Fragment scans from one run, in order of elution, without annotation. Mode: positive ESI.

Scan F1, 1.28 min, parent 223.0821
149.0237:1000
84.0404:89
58.0655:113

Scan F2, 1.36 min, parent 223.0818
179.1275:104
176.9380:90
164.9215:141
149.0238:1000
104.9352:78
97.0054:99
81.0347:91
63.0331:77
55.0273:70

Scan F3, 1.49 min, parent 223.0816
215.2098:102
205.1582:113
176.9384:122
149.0239:1000
137.0851:74
120.9576:78

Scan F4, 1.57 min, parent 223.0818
164.9210:81
149.0238:1000
54.9460:52

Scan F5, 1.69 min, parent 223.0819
179.1275:97
150.9324:90
149.0237:1000
120.0530:79
59.0689:82
53.0276:68

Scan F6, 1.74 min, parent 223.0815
149.0237:1000
106.1029:69
91.0582:88

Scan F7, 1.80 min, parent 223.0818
179.1271:102
149.0241:1000
132.1726:74
118.0225:73
58.0654:99

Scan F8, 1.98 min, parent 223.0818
163.0396:92
154.0699:74
149.0240:1000
123.1482:79
95.0850:68
93.9219:82
91.0576:81

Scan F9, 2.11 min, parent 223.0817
149.0238:1000
140.2267:93
135.1168:81
116.7963:87
72.4575:79

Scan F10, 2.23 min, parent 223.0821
205.0510:106
197.8509:73
177.0560:109
172.9429:123
163.0994:73
149.0238:1000
135.0441:86
123.0092:84
121.0455:77
66.9754:66
53.0737:66

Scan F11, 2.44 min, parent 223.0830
212.9359:40
212.9160:224
208.9538:396
208.9229:51
204.9339:784
204.8911:69
194.9489:133
194.9253:181
194.9052:348
190.9541:336
186.9233:312
184.9205:77
180.9582:38
180.9322:43
176.9387:664
176.9144:71
176.8947:130
172.9434:142
166.9100:148
162.9592:44
162.9212:38
160.9612:38
158.9282:473
148.8995:179
120.9813:55
102.9706:181
84.9600:1000
56.9651:93

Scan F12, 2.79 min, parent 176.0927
176.0923:145
161.9622:29
143.9974:60
130.0175:94
125.9867:92
120.9814:47
107.9672:449
102.9706:184
90.9771:128
84.9600:1000

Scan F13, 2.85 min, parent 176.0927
176.0924:516
161.9620:29
158.0816:38
158.0671:33
143.9973:75
140.0711:32
130.0176:76
125.9869:97
120.9811:30
107.9672:383
102.9706:149
90.9769:93
84.9600:1000

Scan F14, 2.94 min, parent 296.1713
296.1707:81
275.9355:35
267.9299:375
249.9187:268
237.9720:44
223.9567:49
211.9390:52
204.9346:36
164.9213:86
158.9282:27
130.9332:49
107.9672:373
102.9706:89
96.9221:84
90.9769:53
84.9600:559
82.9449:38
80.9481:1000
62.9821:45
56.9650:30

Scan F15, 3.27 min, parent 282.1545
264.0892:1000
264.0605:452
263.9257:534
253.0316:467
238.1078:627
236.1292:452
236.0935:839
220.0966:474
205.9372:679
205.0206:322
204.9336:478
192.1026:599
187.9272:362
179.0817:317
178.0875:402
176.9385:355
169.0613:615
169.0142:352
166.0860:339
164.0712:463
161.9626:531
127.0404:350
124.0388:366
120.1022:425
114.0667:574
103.0392:459
85.0287:513
84.9602:550

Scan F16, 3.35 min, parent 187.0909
176.9389:1000
172.9430:124
169.0971:88
159.0675:33
158.9283:790
154.9316:25
142.0862:41
141.1022:39
130.9330:49
128.0706:26
125.0711:44
109.1010:36
88.0759:20
88.0218:116
84.9600:73
83.0851:34
67.0544:26
56.9652:174

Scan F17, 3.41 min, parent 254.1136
240.0957:451
239.9353:426
236.0930:1000
221.9262:357
207.9697:383
189.9587:339
164.0710:710
139.8933:351
132.9663:370
124.0397:631
104.1070:393
98.9843:559
84.9597:339

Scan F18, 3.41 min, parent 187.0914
176.9390:1000
172.9428:114
169.1071:26
169.0965:122
169.0692:51
159.0685:45
158.9283:743
154.9327:35
151.0869:42
151.0591:40
148.9443:23
142.0867:22
141.1023:24
139.0588:47
130.9334:66
125.0714:154
123.0921:31
123.0639:100
115.0700:53
114.0666:47
109.1015:33
109.0764:33
95.0609:28
88.0218:138
84.9597:68
83.0855:34
67.0545:32
56.9651:185

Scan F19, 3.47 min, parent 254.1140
240.0973:323
236.0925:1000
208.0964:408
164.0711:516
136.0768:347
124.0396:321
108.0446:369
104.1071:593
84.9600:354

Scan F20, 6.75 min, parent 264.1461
192.0885:1000
132.1013:57
104.1073:129
55.9267:52

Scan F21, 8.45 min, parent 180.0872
163.0615:379
162.0916:622
162.0547:710
152.0706:467
148.0757:438
148.0397:726
147.9916:399
138.0923:433
135.0810:356
134.0966:482
134.0120:392
121.0766:452
121.0654:770
120.0811:820
89.0603:444
85.0291:442
84.9599:1000
70.9207:320

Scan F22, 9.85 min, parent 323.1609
239.1115:365
128.9541:427
119.0157:377
96.0686:571
89.0601:516
87.8636:377
86.0967:669
83.0605:1000
73.0873:345

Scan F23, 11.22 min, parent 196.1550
178.1228:849
178.0874:764
168.0660:705
164.1076:910
164.0714:819
164.0451:1000
150.1274:596
150.0916:486
136.0760:814
119.0494:642
108.0816:582
105.9351:651
93.0704:428
89.9638:384
73.0286:547

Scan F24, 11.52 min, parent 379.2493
149.0605:1000
128.9543:438
90.9768:590
89.0597:466
84.0809:413
83.0604:830
80.9479:515
76.0333:303
59.9383:404

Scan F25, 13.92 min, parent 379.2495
263.8864:483
229.0469:343
191.7946:284
149.0602:1000
136.9496:282
115.9380:264
107.0492:334
98.0605:803
95.0861:323
84.0809:351
83.0605:627
80.9481:613
62.9819:293
58.0656:280

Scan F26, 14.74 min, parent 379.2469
379.2506:781
370.1352:304
361.2426:476
348.2574:319
196.7838:288
149.0601:819
145.0646:481
144.0735:321
139.0865:315
133.0649:683
126.0918:790
121.0655:378
102.0920:285
98.0603:1000
97.9111:309
96.0682:568
95.0857:493
91.0553:308
83.0604:625
82.9453:343
81.0700:849
80.9480:957
73.0649:901
67.0546:336
62.9819:598
55.0545:319

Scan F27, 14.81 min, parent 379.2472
361.2506:579
319.3356:351
292.1344:371
280.2731:346
256.2446:335
213.1749:353
180.8589:322
149.0599:1000
147.0718:373
133.0653:497
129.0912:306
123.0920:369
102.0915:439
98.0605:926
96.0687:497
95.0855:623
92.8626:312
83.0606:815
81.0702:761
80.9480:793
69.0079:317
62.9822:683

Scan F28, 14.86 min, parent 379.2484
379.2522:358
149.0603:794
134.0692:372
133.0656:388
129.0530:349
121.0654:334
109.1015:348
107.0496:323
98.0604:1000
96.0688:392
95.0861:423
83.0606:959
80.9480:448
71.0858:279
70.9308:290
62.9822:341

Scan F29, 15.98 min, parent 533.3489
517.1169:406
445.1702:347
432.7262:454
385.1452:371
333.9210:345
300.7507:326
290.6999:357
133.0654:379
125.0003:1000
107.0495:325
89.0600:646
80.9481:689

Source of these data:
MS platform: Q Exactive
Preparation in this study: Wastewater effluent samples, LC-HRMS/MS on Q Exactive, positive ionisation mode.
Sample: method: positive mode LC-MS/MS Q Exactive; material: wastewater effluent
Project: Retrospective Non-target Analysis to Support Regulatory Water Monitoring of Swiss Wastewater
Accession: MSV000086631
